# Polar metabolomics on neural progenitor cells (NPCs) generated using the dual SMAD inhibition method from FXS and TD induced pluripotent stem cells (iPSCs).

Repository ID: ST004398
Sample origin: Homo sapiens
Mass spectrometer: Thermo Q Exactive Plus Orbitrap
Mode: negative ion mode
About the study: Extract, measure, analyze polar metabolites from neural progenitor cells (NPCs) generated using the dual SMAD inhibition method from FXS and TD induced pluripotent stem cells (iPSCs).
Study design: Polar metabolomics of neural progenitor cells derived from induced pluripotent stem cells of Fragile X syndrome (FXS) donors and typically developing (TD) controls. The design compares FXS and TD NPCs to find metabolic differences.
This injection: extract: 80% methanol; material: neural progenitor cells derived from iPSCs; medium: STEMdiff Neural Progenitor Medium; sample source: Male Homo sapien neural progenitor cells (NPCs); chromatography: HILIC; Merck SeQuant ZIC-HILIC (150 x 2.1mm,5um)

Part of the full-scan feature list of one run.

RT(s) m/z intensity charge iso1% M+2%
473 298.114 7.5e5 1 12 -
473 331.555 1.7e5 - - -
473 249.109 1.5e5 - - -
473 269.014 1.4e5 - - -
474 353.090 7.1e5 1 12 -
474 197.054 3.0e5 - - -
474 171.102 2.0e5 - - -
474 211.083 1.7e5 - - -
474 126.055 1.3e5 - - -
475 394.080 1.8e5 1 15 -
475 185.154 1.3e5 - - -
475 283.114 5.6e5 1 12 -
475 254.015 3.9e5 - - -
475 387.165 3.4e5 1 11 -
475 294.069 1.2e5 - - -
477 188.020 9.2e5 - - -
477 318.096 6.4e5 1 12 -
477 190.017 2.9e5 - - -
477 292.073 2.9e5 - - -
477 197.021 2.6e5 - - -
477 396.096 2.6e5 - - -
477 199.170 2.5e5 - - -
477 125.023 1.5e5 - - -
477 341.072 1.3e5 - - -
477 141.066 1.3e5 - - -
477 224.065 1.2e5 - - -
477 122.032 1.2e5 - - -
477 242.080 4.5e5 1 7 -
477 256.096 3.6e5 - - -
478 310.126 6.6e5 1 12 -
478 112.050 4.5e5 - - -
478 139.983 2.7e5 - - -
478 378.085 2.3e5 1 13 -
478 212.065 2.1e5 - - -
478 90.970 1.7e5 - - -
478 182.963 1.5e5 - - -
478 169.097 1.1e5 - - -
478 282.065 1.6e5 - - -
479 126.019 2.0e5 - - -
479 271.095 1.8e5 - - -
479 205.052 1.7e5 - - -
479 103.998 1.7e5 - - -
479 238.084 1.3e5 - - -
479 282.111 1.2e5 - - -
481 115.002 8.8e5 - - -
481 547.169 3.8e5 - - -
481 445.083 2.2e5 - - -
481 115.050 1.5e5 - - -
482 179.055 1.0e6 - - -
482 364.106 5.8e5 1 13 -
482 119.034 4.7e5 - - -
482 378.073 4.1e5 - - -
482 130.022 3.6e5 - - -
482 125.023 1.6e5 - - -
482 295.007 1.4e5 - - -
482 262.050 1.4e5 - - -
482 359.120 1.4e5 - - -
482 353.073 1.3e5 - - -
482 277.033 1.3e5 - - -
482 363.109 1.5e5 - - -
484 116.070 5.2e5 - - -
484 397.080 4.1e5 - - -
484 187.072 3.7e5 - - -
484 136.862 2.3e5 - - -
484 218.104 2.2e5 - - -
484 156.066 2.1e5 - - -
484 294.029 1.9e5 - - -
484 95.060 1.6e5 - - -
484 167.057 1.6e5 - - -
484 217.084 1.5e5 - - -
484 102.055 1.3e5 - - -
485 134.071 6.1e5 - - -
485 242.991 5.9e5 - - -
485 203.093 4.3e5 - - -
485 203.020 4.2e5 - - -
485 104.024 4.0e5 - - -
485 177.041 3.7e5 - - -
485 115.014 3.5e5 - - -
485 76.003 3.2e5 - - -
485 100.003 2.7e5 - - -
485 126.030 2.2e5 - - -
485 182.046 2.1e5 - - -
485 205.017 2.1e5 - - -
485 94.040 1.9e5 - - -
485 147.055 1.9e5 - - -
485 190.061 1.9e5 - - -
485 212.075 1.8e5 - - -
485 153.030 1.8e5 - - -
485 122.024 1.7e5 - - -
485 139.014 1.5e5 - - -
485 221.068 1.3e5 - - -
485 256.084 1.2e5 - - -
485 254.116 1.1e5 - - -
485 231.089 1.1e5 - - -
485 229.073 1.1e5 - - -
486 108.011 9.3e5 - - -
486 337.089 5.3e5 1 10 -
486 134.864 4.4e5 - - -
486 231.098 3.5e5 1 7 -
486 288.076 3.2e5 - - -
486 244.988 2.3e5 - - -
486 74.992 1.7e5 - - -
486 232.983 1.2e5 - - -
487 362.078 1.0e6 - - -
487 313.113 7.8e5 1 12 -
487 356.976 3.9e5 - - -
487 352.089 3.2e5 - - -
487 395.064 1.6e5 - - -
488 132.867 8.5e5 - - -
488 209.030 7.9e5 - - -
488 319.078 6.9e5 1 14 -
488 276.064 4.8e5 - - -
488 165.018 3.7e5 - - -
488 374.054 3.4e5 - - -
488 94.037 1.8e5 - - -
488 336.105 1.3e5 - - -
488 282.029 1.2e5 - - -
488 360.074 2.1e5 - - -
488 459.170 1.2e5 1 35 -
489 167.043 7.4e5 - - -
489 164.082 3.6e5 - - -
489 151.061 3.1e5 - - -
489 199.170 2.7e5 - - -
489 270.065 2.2e5 - - -
489 306.027 2.0e5 - - -
489 257.079 1.7e5 - - -
489 392.064 1.4e5 1 17 -
489 240.100 1.2e5 - - -
490 663.106 8.7e5 1 21 4
490 343.076 6.7e5 1 23 -
490 319.048 1.5e5 - - -
490 522.088 1.3e5 - - -
490 489.133 1.2e5 - - -
491 160.051 1.1e6 - - -
491 187.062 1.0e6 - - -
491 172.062 1.0e6 - - -
491 202.073 1.0e6 - - -
491 146.035 9.4e5 - - -
491 173.046 9.1e5 - - -
491 144.056 8.7e5 - - -
491 146.071 7.9e5 - - -
491 116.024 7.9e5 - - -
491 152.046 7.5e5 - - -
491 216.089 7.5e5 - - -
491 190.073 7.1e5 - - -
491 213.089 6.7e5 - - -
491 214.073 6.2e5 - - -
491 210.078 6.1e5 - - -
491 174.066 5.9e5 - - -
491 225.089 5.8e5 - - -
491 191.057 5.5e5 - - -
491 200.093 5.5e5 - - -
491 212.094 5.2e5 - - -
491 183.067 5.1e5 - - -
491 357.027 5.1e5 - - -
491 200.057 4.2e5 - - -
491 156.056 3.8e5 - - -
491 159.030 3.8e5 - - -
491 211.073 3.5e5 - - -
491 176.046 3.4e5 - - -
491 199.062 3.4e5 - - -
491 199.073 3.4e5 - - -
491 158.035 3.3e5 - - -
491 89.013 2.8e5 - - -
491 236.023 2.7e5 - - -
491 173.903 2.6e5 - - -
491 97.003 2.4e5 - - -
491 241.012 2.3e5 - - -
491 149.054 2.3e5 - - -
491 126.018 2.1e5 - - -
491 201.089 2.0e5 - - -
491 278.002 1.8e5 - - -
491 141.066 1.7e5 - - -
491 349.059 1.6e5 - - -
491 269.079 1.5e5 - - -
491 254.105 1.4e5 - - -
491 249.089 1.3e5 - - -
491 259.057 1.2e5 - - -
491 254.999 1.2e5 - - -
491 541.089 1.2e5 - - -
491 394.099 1.1e5 - - -
491 276.101 1.1e5 - - -
491 242.068 1.3e5 - - -
492 175.098 9.7e5 - - -
492 137.035 9.5e5 - - -
492 175.002 9.4e5 - - -
492 111.055 8.9e5 - - -
492 108.055 8.3e5 - - -
492 123.019 8.1e5 - - -
492 96.008 7.6e5 - - -
492 184.062 7.2e5 - - -
492 96.055 7.1e5 - - -
492 174.949 6.5e5 - - -
492 146.058 5.8e5 - - -
492 132.019 5.4e5 - - -
492 196.062 4.8e5 - - -
492 214.035 4.8e5 - - -
492 193.072 4.7e5 - - -
492 135.066 4.6e5 - - -
492 169.051 4.6e5 - - -
492 101.059 3.9e5 - - -
492 119.060 3.9e5 - - -
492 128.053 3.8e5 - - -
492 204.089 3.7e5 - - -
492 72.992 3.7e5 - - -
492 860.116 3.6e5 - - -
492 142.040 3.3e5 - - -
492 200.024 2.9e5 - - -
492 172.051 2.9e5 - - -
492 390.049 2.7e5 - - -
492 223.073 2.6e5 - - -
492 117.045 2.6e5 - - -
492 115.029 2.5e5 - - -
492 176.082 2.4e5 - - -
492 108.044 2.3e5 - - -
492 356.031 2.1e5 - - -
492 84.044 2.0e5 - - -
492 234.099 2.0e5 - - -
492 238.073 1.8e5 - - -
492 222.078 1.7e5 - - -
492 280.095 1.7e5 - - -
492 73.568 1.6e5 - - -
492 137.071 1.5e5 - - -
492 163.050 1.5e5 - - -
492 245.078 1.5e5 - - -
492 239.069 1.4e5 - - -
492 221.068 1.4e5 - - -
492 99.055 1.4e5 - - -
492 294.111 1.3e5 - - -
492 417.044 1.2e5 - - -
492 286.106 1.1e5 - - -
492 482.047 1.4e5 - - -
494 80.964 5.6e5 - - -
494 175.006 5.4e5 - - -
494 101.071 4.4e5 - - -
494 359.020 3.2e5 - - -
494 145.117 2.1e5 - - -
494 394.052 1.3e5 - - -
494 388.006 1.1e5 - - -
494 542.059 2.9e5 - - -
495 437.020 8.8e5 - - -
495 71.012 8.7e5 - - -
495 300.040 6.1e5 1 7 -
495 350.049 3.1e5 - - -
495 373.057 1.4e5 - - -
495 329.079 1.2e5 - - -
495 322.022 3.9e5 1 8 -
495 234.991 3.1e5 - - -
496 201.021 1.0e6 - - -
496 176.155 5.9e5 - - -
496 373.022 5.6e5 1 13 18
496 123.901 4.9e5 - - -
496 389.013 3.9e5 - - -
496 393.013 2.8e5 1 15 -
496 392.036 2.7e5 - - -
496 436.024 2.6e5 - - -
496 519.096 2.5e5 - - -
496 533.059 2.3e5 - - -
496 148.062 1.7e5 - - -
496 400.999 1.3e5 - - -
496 233.067 1.3e5 - - -
496 565.036 1.2e5 - - -
496 296.127 1.1e5 - - -
497 390.037 3.8e5 - - -
497 375.003 3.4e5 1 19 -
497 392.052 2.0e5 - - -
497 543.061 1.5e5 - - -
497 535.075 1.4e5 - - -
498 116.006 7.8e5 - - -
498 372.031 6.4e5 - - -
498 393.048 5.1e5 - - -
498 549.059 2.8e5 1 39 15
498 381.025 2.5e5 - - -
498 438.022 1.6e5 1 23 -
498 197.006 1.3e5 - - -
498 245.079 1.3e5 - - -
498 419.010 1.3e5 - - -
498 273.111 1.2e5 - - -
498 571.054 6.6e5 1 26 7
498 570.046 2.0e5 - - -
498 587.028 1.5e5 - - -
498 231.088 1.4e5 - - -
499 278.999 8.5e5 - - -
499 371.083 3.8e5 1 24 -
499 273.006 2.9e5 - - -
499 200.024 2.6e5 - - -
499 232.084 2.4e5 - - -
499 236.077 1.7e5 - - -
499 409.043 1.6e5 - - -
499 294.984 1.5e5 - - -
499 367.042 1.2e5 - - -
499 498.042 1.1e5 - - -
499 520.098 1.1e5 - - -
501 385.063 6.5e5 - - -
501 175.035 6.1e5 - - -
501 174.998 4.2e5 - - -
501 196.053 2.6e5 - - -
501 647.138 2.4e5 1 23 -
501 143.070 2.0e5 - - -
501 341.109 2.4e5 1 15 -
502 97.039 9.3e5 - - -
502 113.034 8.3e5 - - -
502 94.003 7.4e5 - - -
502 412.032 5.3e5 1 12 -
502 115.014 4.2e5 - - -
502 178.061 3.9e5 - - -
502 166.061 3.9e5 - - -
502 160.062 3.9e5 - - -
502 137.046 3.5e5 - - -
502 132.019 3.4e5 - - -
502 151.061 3.3e5 - - -
502 134.046 3.2e5 - - -
502 98.035 3.1e5 - - -
502 176.056 3.1e5 - - -
502 118.003 2.6e5 - - -
502 126.030 2.3e5 - - -
502 141.029 2.2e5 - - -
502 94.040 2.0e5 - - -
502 84.019 1.9e5 - - -
502 115.050 1.8e5 - - -
502 164.065 1.7e5 - - -
502 180.077 1.7e5 - - -
502 194.057 1.4e5 - - -
502 126.018 1.4e5 - - -
502 108.044 1.2e5 - - -
502 505.079 1.1e5 - - -
502 386.069 1.5e5 - - -
502 222.078 1.1e5 - - -
503 471.105 6.0e5 1 15 -
503 201.077 3.9e5 - - -
503 191.093 3.1e5 - - -
503 203.093 3.1e5 - - -
503 196.062 2.9e5 - - -
503 204.089 2.8e5 - - -
503 170.045 2.8e5 - - -
503 158.035 2.3e5 - - -
503 251.105 2.2e5 - - -
503 345.064 2.2e5 - - -
503 94.037 2.0e5 - - -
503 217.073 1.7e5 - - -
503 92.032 1.6e5 - - -
503 117.054 1.6e5 - - -
503 124.039 1.5e5 - - -
503 212.057 1.5e5 - - -
503 160.070 1.4e5 - - -
503 221.068 1.4e5 - - -
503 115.029 1.4e5 - - -
503 249.089 1.3e5 - - -
503 136.862 1.3e5 - - -
503 282.111 1.3e5 - - -
503 258.100 1.2e5 - - -
504 504.092 3.3e5 1 18 -
504 526.073 1.9e5 1 30 -
505 364.089 3.9e5 1 18 -
505 329.062 2.8e5 - - -
505 353.073 1.4e5 - - -
505 434.953 1.2e5 - - -
506 356.976 6.0e5 1 15 -
506 144.066 4.1e5 - - -
506 302.100 1.3e5 - - -
506 490.095 1.3e5 - - -
506 355.980 1.5e5 - - -
508 98.023 1.0e6 - - -
508 81.044 9.6e5 - - -
508 192.066 4.1e5 - - -
508 166.053 3.6e5 - - -
508 193.035 2.5e5 - - -
508 481.101 1.3e5 - - -
508 350.041 2.1e5 - - -
508 265.019 1.3e5 - - -
509 102.055 8.3e5 - - -
509 182.963 1.4e5 - - -
510 613.161 8.6e5 1 25 10
510 71.012 6.6e5 - - -
510 152.534 6.5e5 - - -
510 86.023 6.0e5 - - -
510 488.028 2.6e5 1 20 -
510 498.104 2.2e5 1 32 -
510 172.957 1.8e5 - - -
510 651.114 1.7e5 - - -
510 185.111 1.7e5 - - -
510 76.519 1.6e5 - - -
510 103.998 1.6e5 - - -
510 99.055 1.3e5 - - -
510 294.993 1.2e5 - - -
511 657.125 4.3e5 - - -
511 243.062 1.5e5 - - -
511 254.078 1.5e5 - - -
511 295.094 1.4e5 - - -
511 426.036 1.2e5 - - -
512 138.066 5.4e5 - - -
512 288.066 2.9e5 1 12 -
512 410.050 1.8e5 - - -
512 84.019 1.8e5 - - -
512 169.051 1.4e5 - - -
512 94.040 1.2e5 - - -
512 679.107 1.1e5 - - -
512 338.066 3.0e5 - - -
512 481.069 2.4e5 - - -
512 475.099 2.0e5 1 32 -
